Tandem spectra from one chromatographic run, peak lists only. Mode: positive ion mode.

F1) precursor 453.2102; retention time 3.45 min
Medium: 394.218
Large: 393.209, 451.214, 453.212

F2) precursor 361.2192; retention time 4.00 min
Small: 301.096
Medium: 359.190
Large: 361.219

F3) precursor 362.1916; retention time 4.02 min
Large: 209.048

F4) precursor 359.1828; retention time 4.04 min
Large: 159.063, 216.123, 256.191, 299.176

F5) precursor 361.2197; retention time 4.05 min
Small: 145.023, 299.185, 359.206
Large: 361.220

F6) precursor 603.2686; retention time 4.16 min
Small: 417.169
Medium: 228.061
Large: 227.059, 245.070, 263.081, 415.164, 416.168

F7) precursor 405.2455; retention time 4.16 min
Small: 177.112, 277.099
Medium: 233.068, 403.209
Large: 405.245

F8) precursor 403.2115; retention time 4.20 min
Large: 133.085, 403.212

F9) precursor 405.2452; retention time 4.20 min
Small: 233.070
Medium: 246.241
Large: 405.246

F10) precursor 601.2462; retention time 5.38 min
Small: 473.190
Large: 601.247

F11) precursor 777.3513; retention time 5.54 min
Large: 777.352

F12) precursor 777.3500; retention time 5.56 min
Large: 777.351

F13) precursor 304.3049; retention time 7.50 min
Medium: 213.241
Large: 91.055, 212.239, 304.302

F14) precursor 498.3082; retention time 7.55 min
Small: 144.077, 495.295
Medium: 133.090, 177.110, 289.166, 333.189, 495.800
Large: 184.074, 498.309

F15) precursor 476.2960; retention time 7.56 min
Small: 369.143, 387.149
Medium: 133.086, 144.076, 289.158, 333.190, 388.158, 405.163, 406.161, 473.289, 473.789
Large: 476.295

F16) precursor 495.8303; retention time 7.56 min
Medium: 221.070, 277.098, 419.221, 481.268
Large: 133.085, 144.076, 166.088, 177.112, 184.073, 333.183

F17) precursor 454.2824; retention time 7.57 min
Small: 166.087, 277.099
Medium: 133.087, 331.166, 333.190, 451.274, 451.778
Large: 454.282

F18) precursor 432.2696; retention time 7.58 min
Small: 133.084
Medium: 177.111, 289.169, 333.191, 387.141, 423.165, 429.261, 429.766, 430.267
Large: 432.270

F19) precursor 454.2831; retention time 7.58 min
Small: 451.283, 452.273
Medium: 144.079, 177.111, 289.168, 451.775
Large: 454.281

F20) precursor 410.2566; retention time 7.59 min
Medium: 177.113, 233.062, 289.171, 407.753
Large: 410.254

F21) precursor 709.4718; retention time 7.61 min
Small: 133.088
Large: 709.471

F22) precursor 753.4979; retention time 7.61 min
Small: 666.420
Large: 753.497

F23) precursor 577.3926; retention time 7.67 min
Large: 577.391

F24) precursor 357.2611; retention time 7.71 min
Small: 297.297
Medium: 296.295
Large: 357.260

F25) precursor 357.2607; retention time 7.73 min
Small: 298.276, 303.185
Medium: 297.295
Large: 296.295, 357.260

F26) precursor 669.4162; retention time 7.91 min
Small: 666.425
Large: 669.417

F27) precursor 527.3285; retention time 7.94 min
Medium: 133.087, 376.194, 445.283
Large: 527.330

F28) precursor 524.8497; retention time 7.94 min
Large: 133.089, 144.074, 166.093, 184.075, 333.190, 334.188, 522.358

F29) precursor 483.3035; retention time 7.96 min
Medium: 133.086, 144.079, 333.189, 375.201, 480.797, 481.257
Large: 483.303

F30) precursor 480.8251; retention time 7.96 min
Large: 133.086, 144.074, 177.109, 289.156, 333.191, 375.197, 377.211, 458.285

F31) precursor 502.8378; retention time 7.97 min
Large: 133.084, 460.157

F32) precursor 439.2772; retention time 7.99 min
Medium: 144.074, 177.111, 333.188, 377.219, 436.767
Large: 439.277

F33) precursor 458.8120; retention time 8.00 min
Large: 136.925, 177.112, 227.203, 270.244, 271.250, 375.203

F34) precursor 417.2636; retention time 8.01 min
Medium: 136.921, 414.759
Large: 415.303, 417.263

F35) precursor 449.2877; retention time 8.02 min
Small: 337.158, 377.184
Large: 449.285

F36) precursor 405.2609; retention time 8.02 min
Small: 333.167
Medium: 283.262, 284.270, 293.138
Large: 405.261

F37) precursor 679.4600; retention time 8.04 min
Small: 679.324
Large: 679.460

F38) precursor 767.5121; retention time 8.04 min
Small: 766.414
Large: 767.512

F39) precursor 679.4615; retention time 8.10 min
Small: 677.362
Large: 679.459

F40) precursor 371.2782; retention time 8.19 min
Small: 354.335
Medium: 311.313
Large: 310.311, 371.278

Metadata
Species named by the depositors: Homo sapiens
Acquired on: maXis
Preparation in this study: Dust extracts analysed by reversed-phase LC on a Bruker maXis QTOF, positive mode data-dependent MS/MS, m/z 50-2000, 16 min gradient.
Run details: material: child mattress dust; health: asthma
Title: Mattress Dust
